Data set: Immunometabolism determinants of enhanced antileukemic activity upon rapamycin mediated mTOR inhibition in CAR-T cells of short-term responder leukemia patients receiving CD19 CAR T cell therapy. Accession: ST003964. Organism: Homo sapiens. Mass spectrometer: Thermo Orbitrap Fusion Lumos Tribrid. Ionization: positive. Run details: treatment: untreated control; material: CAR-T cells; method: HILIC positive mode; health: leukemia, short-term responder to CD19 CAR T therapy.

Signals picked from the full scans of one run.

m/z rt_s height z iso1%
98.071 600 1.3e5 - -
176.139 601 2.0e5 - -
124.087 602 5.5e5 - -
100.087 602 4.2e5 - -
160.901 602 3.3e5 - -
88.076 602 2.5e5 - -
89.035 602 2.2e5 - -
102.128 603 1.0e6 - -
202.217 603 2.0e5 - -
119.090 603 1.7e5 - -
83.060 603 1.5e6 - -
124.087 604 6.1e5 - -
160.108 604 3.9e5 1 7
139.915 604 3.6e5 - -
194.855 605 4.2e5 - -
89.035 605 3.0e5 - -
119.126 605 1.7e5 - -
138.091 605 1.5e5 - -
130.159 606 4.3e5 - -
124.087 608 6.3e5 - -
122.081 608 4.1e5 - -
158.129 608 2.3e5 - -
179.049 608 2.1e5 - -
97.076 608 2.1e5 - -
96.922 608 1.4e5 - -
721.506 608 1.4e5 - -
88.076 609 3.4e5 - -
125.107 610 6.8e5 - -
150.058 610 3.1e5 - -
363.170 610 1.8e5 - -
103.955 610 1.9e5 - -
107.090 610 1.5e5 - -
328.997 611 4.7e5 - -
178.881 611 1.3e5 - -
116.071 612 1.6e5 - -
133.097 612 1.6e5 - -
293.039 612 1.2e5 - -
262.086 612 1.2e5 - -
291.041 613 1.2e6 1 9
125.107 613 7.6e5 1 9
81.045 613 5.3e5 - -
147.076 613 3.9e5 - -
139.123 613 2.2e5 - -
375.098 613 1.6e5 - -
239.149 613 1.3e5 - -
275.067 614 8.3e5 1 9
313.023 614 6.9e5 - -
124.087 614 6.4e5 1 9
164.007 614 1.3e5 - -
101.071 615 1.3e5 - -
91.050 615 2.2e5 - -
332.059 616 1.7e5 - -
251.070 616 1.2e5 - -
83.060 616 1.4e6 - -
195.123 616 6.6e5 - -
130.159 616 5.2e5 1 13
81.045 616 5.0e5 - -
158.154 617 1.6e5 - -
200.005 617 1.3e5 - -
273.031 618 1.2e6 1 9
200.023 618 7.8e5 - -
157.975 618 2.9e5 - -
663.453 618 1.5e5 - -
122.081 619 7.2e5 - -
297.049 619 3.5e5 1 12
159.970 619 1.3e5 - -
125.107 620 7.1e5 - -
151.097 620 4.4e5 - -
102.055 620 2.6e5 - -
237.071 620 2.4e5 - -
97.076 620 2.2e5 - -
136.062 620 1.2e5 - -
257.057 621 1.0e6 1 9
165.051 621 4.6e5 - -
139.988 621 3.5e5 - -
128.082 621 2.2e5 - -
202.994 621 1.3e5 - -
85.028 621 1.2e5 - -
252.020 621 5.0e5 - -
81.045 621 4.7e5 1 6
95.060 621 3.0e5 - -
175.001 621 2.1e5 - -
147.984 621 1.2e5 - -
129.066 621 1.2e5 - -
279.039 622 3.3e5 - -
210.993 622 2.2e5 - -
88.076 622 2.1e5 - -
194.118 622 2.0e5 - -
131.118 622 1.9e5 - -
152.047 622 1.7e5 - -
200.997 622 8.5e5 - -
125.107 622 7.4e5 - -
80.131 622 6.9e5 - -
225.208 622 5.7e5 1 17
158.012 622 4.5e5 - -
92.037 622 2.3e5 - -
314.057 622 1.8e5 - -
100.112 622 1.7e5 - -
104.071 622 1.7e5 - -
97.991 622 1.3e5 - -
